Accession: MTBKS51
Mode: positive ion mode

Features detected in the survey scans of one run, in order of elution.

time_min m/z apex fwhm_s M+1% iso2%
3.33 189.046 5.8e1 4 - -
3.33 352.086 5.7e1 3 - -
3.33 946.178 5.6e1 2 - -
3.33 1364.147 5.4e1 2 - -
3.33 1186.234 4.8e1 2 - -
3.33 1267.196 4.8e1 2 - -
3.33 898.098 4.7e1 3 - -
3.33 914.116 3.6e1 3 - -
3.34 623.158 1.2e2 2 - -
3.34 449.058 1.1e2 4 36 -
3.34 239.046 9.6e1 3 - -
3.34 753.059 8.4e1 3 - -
3.34 185.121 8.2e1 3 - -
3.34 866.194 7.6e1 3 - -
3.34 401.095 7.1e1 3 - -
3.34 988.190 5.2e1 2 - -
3.34 138.127 5.0e1 3 - -
3.34 174.036 4.0e1 4 - -
3.34 518.058 3.9e1 4 - -
3.34 997.070 3.7e1 3 - -
3.35 203.128 1.2e2 3 - -
3.35 1042.125 5.6e1 3 - -
3.35 550.025 5.5e1 2 - -
3.35 438.112 4.4e1 4 - -
3.35 306.024 3.4e1 4 - -
3.36 467.056 1.3e2 4 - -
3.36 504.980 6.4e1 4 - -
3.39 186.955 5.1e1 4 - -
3.41 139.036 5.8e1 3 - -
3.42 225.075 9.9e1 3 - -
3.42 353.995 8.7e1 3 - -
3.42 404.150 5.6e1 2 - -
3.42 441.038 3.8e1 2 - -
3.42 125.024 3.8e1 4 - -
3.42 325.045 3.4e1 4 - -
3.44 128.952 6.5e1 27 - -
3.46 102.014 4.8e1 16 - -
3.48 310.141 5.0e1 3 - -
3.52 457.100 4.6e1 5 - -
3.54 758.203 5.4e1 3 - -
3.55 279.129 1.4e2 3 - -
3.59 611.142 3.6e1 5 - -
3.61 186.956 6.9e1 19 - -
3.66 154.984 3.8e1 7 - -
3.70 102.011 4.2e1 4 - -
3.70 154.988 3.9e1 12 - -
3.70 130.008 5.8e1 29 - -
3.73 422.124 1.3e2 3 - -
3.74 364.118 1.3e2 3 - -
3.80 1035.225 3.4e1 4 - -
3.81 398.175 1.1e2 2 - -
3.81 418.166 8.6e1 4 - -
3.81 373.106 6.4e1 4 - -
3.81 674.097 5.7e1 2 - -
3.81 774.205 5.2e1 3 - -
3.81 406.090 3.9e1 3 - -
3.82 800.676 1.4e2 2 - -
3.82 175.038 1.3e2 3 - -
3.82 414.072 9.1e1 3 40 -
3.82 773.218 9.1e1 3 36 -
3.82 325.105 8.2e1 2 - -
3.82 993.223 7.4e1 3 76 -
3.82 602.074 7.1e1 4 - -
3.82 174.967 6.6e1 4 - -
3.82 599.136 6.1e1 3 - -
3.82 233.085 5.8e1 3 - -
3.82 829.143 5.8e1 3 - -
3.82 227.079 4.4e1 4 - -
3.82 349.064 4.4e1 4 - -
3.82 328.027 3.4e1 3 - -
3.83 432.174 7.0e1 3 - -
3.85 239.065 5.3e1 3 - -
3.85 889.132 3.6e1 3 - -
3.86 452.024 7.7e1 3 - -
3.86 534.980 7.4e1 2 - -
3.86 382.091 6.7e1 4 - -
3.86 403.104 4.5e1 4 - -
3.86 269.055 4.5e1 4 - -
3.86 479.071 4.4e1 3 - -
3.86 385.099 4.1e1 5 - -
3.86 1010.013 4.1e1 3 - -
3.86 238.070 1.3e2 3 - -
3.86 319.135 8.4e1 3 - -
3.86 403.111 6.6e1 4 - -
3.86 431.103 5.9e1 3 - -
3.86 269.060 4.8e1 5 - -
3.86 177.077 4.6e1 3 - -
3.86 381.102 4.1e1 4 - -
3.89 428.163 3.5e1 4 - -
3.90 355.172 8.6e1 3 - -
3.90 111.021 4.4e1 6 - -
3.90 194.130 4.2e1 3 - -
3.92 154.992 3.5e1 6 - -
3.92 186.956 7.0e1 7 - -
3.94 355.111 5.9e1 3 - -
3.95 741.196 6.0e1 3 - -
3.95 335.054 3.4e1 2 - -
3.96 386.112 1.1e2 4 - -
3.96 664.071 5.2e1 4 - -
3.97 409.101 1.4e2 3 27 -
